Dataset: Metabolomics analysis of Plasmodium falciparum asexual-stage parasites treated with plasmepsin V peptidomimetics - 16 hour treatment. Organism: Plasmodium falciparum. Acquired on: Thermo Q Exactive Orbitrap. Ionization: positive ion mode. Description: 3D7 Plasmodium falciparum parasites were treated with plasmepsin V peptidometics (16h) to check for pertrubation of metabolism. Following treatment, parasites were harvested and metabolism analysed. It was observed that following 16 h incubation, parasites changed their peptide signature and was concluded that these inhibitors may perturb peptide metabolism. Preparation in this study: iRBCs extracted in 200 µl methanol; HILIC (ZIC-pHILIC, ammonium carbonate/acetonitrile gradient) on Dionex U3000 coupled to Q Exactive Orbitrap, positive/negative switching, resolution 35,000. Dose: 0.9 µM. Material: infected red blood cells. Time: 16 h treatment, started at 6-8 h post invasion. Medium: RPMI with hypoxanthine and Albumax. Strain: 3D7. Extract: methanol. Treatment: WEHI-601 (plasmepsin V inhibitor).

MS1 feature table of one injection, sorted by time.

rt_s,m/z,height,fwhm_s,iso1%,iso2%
1248,453.410,4.7e4,24,-,-
1250,265.982,3.2e4,8,-,-
1252,340.191,4.6e4,11,-,-
1253,104.070,3.6e4,45,-,-
1257,309.165,4.0e4,23,-,-
1261,265.111,2.0e5,43,-,-
1266,175.144,7.5e4,14,-,-
1270,162.929,5.6e4,115,-,-
1270,340.315,3.9e4,39,-,-
1272,97.991,1.3e5,12,-,-
1276,203.150,5.6e4,16,-,-
1277,298.187,9.4e4,14,19,-
1280,160.181,5.5e4,140,-,-
1282,130.086,3.2e4,19,-,-
1283,123.040,4.6e4,120,-,-
1285,340.328,3.4e4,9,-,-
1287,97.991,1.3e5,247,-,-
1290,139.018,9.4e4,448,-,-
1293,123.594,9.4e4,12,-,-
1294,229.154,3.9e4,14,-,-
1296,96.957,3.6e4,24,-,-
1297,283.993,3.4e4,140,-,-
1298,340.177,4.8e4,7,39,-
1302,288.948,4.6e4,39,-,-
1305,266.966,1.0e5,150,-,-
1315,354.925,5.1e4,12,-,-
1316,337.899,1.1e5,12,-,-
1317,247.166,4.7e4,52,-,-
1320,211.036,3.3e4,18,-,-
1321,155.079,1.2e5,14,-,-
1321,230.081,3.5e4,18,-,-
1322,171.053,3.6e4,10,-,-
1323,212.072,5.5e4,16,-,-
1324,177.087,4.0e4,9,-,-
1327,274.959,8.7e4,13,-,-
1327,262.888,5.8e4,14,-,-
1329,272.233,5.1e4,175,-,-
1339,498.401,8.7e4,104,-,-
1339,100.112,4.6e4,85,-,-
1357,191.076,3.4e4,17,-,-
